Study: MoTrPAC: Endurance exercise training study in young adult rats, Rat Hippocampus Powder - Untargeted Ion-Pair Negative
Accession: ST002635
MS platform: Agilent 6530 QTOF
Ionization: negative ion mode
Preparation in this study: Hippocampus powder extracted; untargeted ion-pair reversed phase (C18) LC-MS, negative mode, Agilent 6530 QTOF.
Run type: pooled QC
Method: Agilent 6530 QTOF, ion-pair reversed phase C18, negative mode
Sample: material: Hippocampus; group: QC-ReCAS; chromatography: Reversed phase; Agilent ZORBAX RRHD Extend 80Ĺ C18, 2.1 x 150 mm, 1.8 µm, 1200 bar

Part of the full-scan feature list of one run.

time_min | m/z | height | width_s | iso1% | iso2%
16.62 | 377.267 | 1.3e3 | 11 | - | -
16.62 | 396.147 | 8.7e2 | 21 | - | -
16.62 | 890.577 | 7.3e2 | 13 | - | -
16.62 | 1049.473 | 7.2e2 | 9 | - | -
16.63 | 380.242 | 1.8e3 | 7 | - | -
16.63 | 462.246 | 8.6e2 | 8 | - | -
16.63 | 1077.499 | 8.2e2 | 29 | - | -
16.63 | 943.584 | 7.3e2 | 12 | - | -
16.65 | 572.311 | 1.5e3 | 10 | - | -
16.65 | 571.370 | 1.4e3 | 16 | - | -
16.65 | 568.396 | 1.3e3 | 8 | - | -
16.65 | 492.318 | 1.2e3 | 22 | - | -
16.65 | 904.557 | 1.2e3 | 10 | - | -
16.65 | 469.029 | 1.1e3 | 27 | - | -
16.65 | 873.576 | 9.7e2 | 13 | - | -
16.65 | 929.111 | 7.9e2 | 41 | - | -
16.65 | 1167.695 | 7.9e2 | 21 | - | -
16.65 | 834.527 | 7.5e2 | 18 | 74 | -
16.67 | 1045.504 | 2.4e3 | 63 | - | -
16.67 | 963.895 | 1.0e3 | 10 | 58 | -
16.67 | 928.556 | 7.5e2 | 14 | - | -
16.67 | 402.298 | 7.5e2 | 21 | - | -
16.67 | 981.954 | 6.8e2 | 17 | - | -
16.68 | 900.594 | 1.1e3 | 16 | - | -
16.68 | 590.390 | 9.1e2 | 32 | - | -
16.70 | 1076.496 | 1.3e3 | 15 | - | -
16.70 | 545.282 | 1.1e3 | 26 | - | -
16.70 | 776.580 | 8.7e2 | 8 | - | -
16.70 | 944.580 | 7.1e2 | 10 | - | -
16.72 | 933.540 | 1.7e3 | 21 | - | -
16.72 | 143.991 | 1.1e3 | 31 | - | -
16.72 | 828.513 | 8.8e2 | 12 | - | -
16.72 | 858.508 | 7.0e2 | 9 | - | -
16.73 | 544.280 | 1.9e3 | 26 | - | -
16.73 | 670.626 | 1.4e3 | 8 | - | -
16.73 | 820.592 | 1.3e3 | 18 | - | -
16.73 | 130.944 | 1.2e3 | 38 | - | -
16.73 | 818.519 | 9.1e2 | 12 | - | -
16.73 | 511.017 | 7.8e2 | 19 | - | -
16.75 | 415.324 | 1.3e3 | 8 | - | -
16.75 | 805.568 | 1.1e3 | 21 | - | -
16.75 | 903.577 | 8.5e2 | 17 | - | -
16.75 | 641.959 | 8.1e2 | 17 | - | -
16.75 | 801.680 | 7.2e2 | 10 | - | -
16.75 | 1101.715 | 6.7e2 | 12 | - | -
16.77 | 812.588 | 1.1e3 | 18 | - | -
16.77 | 721.317 | 9.4e2 | 7 | - | -
16.77 | 1088.976 | 7.7e2 | 10 | - | -
16.77 | 784.534 | 7.3e2 | 8 | - | -
16.78 | 494.330 | 1.3e3 | 22 | - | -
16.78 | 904.540 | 1.1e3 | 9 | - | -
16.78 | 958.618 | 9.0e2 | 14 | - | -
16.78 | 1066.934 | 7.5e2 | 15 | - | -
16.78 | 333.280 | 7.4e2 | 13 | - | -
16.78 | 812.511 | 7.2e2 | 33 | - | -
16.78 | 387.024 | 6.9e2 | 9 | - | -
16.78 | 992.523 | 6.8e2 | 25 | - | -
16.80 | 961.532 | 1.6e3 | 34 | - | -
16.80 | 998.743 | 1.1e3 | 21 | - | -
16.80 | 852.497 | 1.0e3 | 9 | - | -
16.80 | 932.553 | 9.3e2 | 8 | - | -
16.80 | 495.299 | 6.7e2 | 17 | - | -
16.82 | 283.264 | 2.2e3 | 7 | - | -
16.82 | 848.571 | 1.4e3 | 15 | - | -
16.82 | 890.585 | 9.8e2 | 11 | - | -
16.82 | 747.564 | 6.9e2 | 9 | - | -
16.83 | 1189.444 | 2.6e3 | 65 | - | -
16.83 | 821.031 | 9.7e2 | 32 | - | -
16.83 | 1161.474 | 8.4e2 | 34 | 87 | -
16.83 | 1050.482 | 8.3e2 | 36 | - | -
16.83 | 781.563 | 7.7e2 | 14 | - | -
16.83 | 1016.726 | 6.6e2 | 6 | - | -
16.83 | 781.081 | 6.5e2 | 21 | - | -
16.85 | 879.516 | 1.3e3 | 56 | 85 | -
16.85 | 852.532 | 1.2e3 | 41 | - | -
16.85 | 1106.471 | 1.1e3 | 12 | - | -
16.85 | 551.032 | 1.1e3 | 11 | - | -
16.85 | 340.211 | 9.6e2 | 10 | - | -
16.85 | 749.551 | 9.1e2 | 11 | - | -
16.85 | 879.651 | 8.1e2 | 19 | - | -
16.85 | 765.948 | 6.5e2 | 12 | - | -
16.87 | 768.525 | 1.7e3 | 33 | - | -
16.87 | 704.571 | 1.7e3 | 6 | - | -
16.87 | 991.522 | 1.2e3 | 26 | - | -
16.87 | 963.502 | 1.2e3 | 8 | - | -
16.87 | 802.621 | 9.9e2 | 11 | - | -
16.87 | 595.996 | 7.6e2 | 33 | - | -
16.87 | 744.636 | 7.5e2 | 12 | - | -
16.88 | 848.556 | 1.1e3 | 20 | - | -
16.88 | 899.534 | 7.3e2 | 15 | - | -
16.88 | 835.050 | 7.1e2 | 18 | - | -
16.90 | 835.541 | 1.3e3 | 30 | - | -
16.90 | 861.624 | 1.1e3 | 10 | - | -
16.90 | 390.312 | 1.1e3 | 26 | - | -
16.90 | 901.582 | 1.1e3 | 9 | - | -
16.90 | 556.981 | 8.6e2 | 33 | - | -
16.90 | 964.491 | 8.2e2 | 17 | - | -
16.90 | 680.973 | 6.8e2 | 27 | - | -
16.92 | 873.571 | 1.4e3 | 14 | - | -
16.92 | 879.542 | 1.1e3 | 12 | - | -
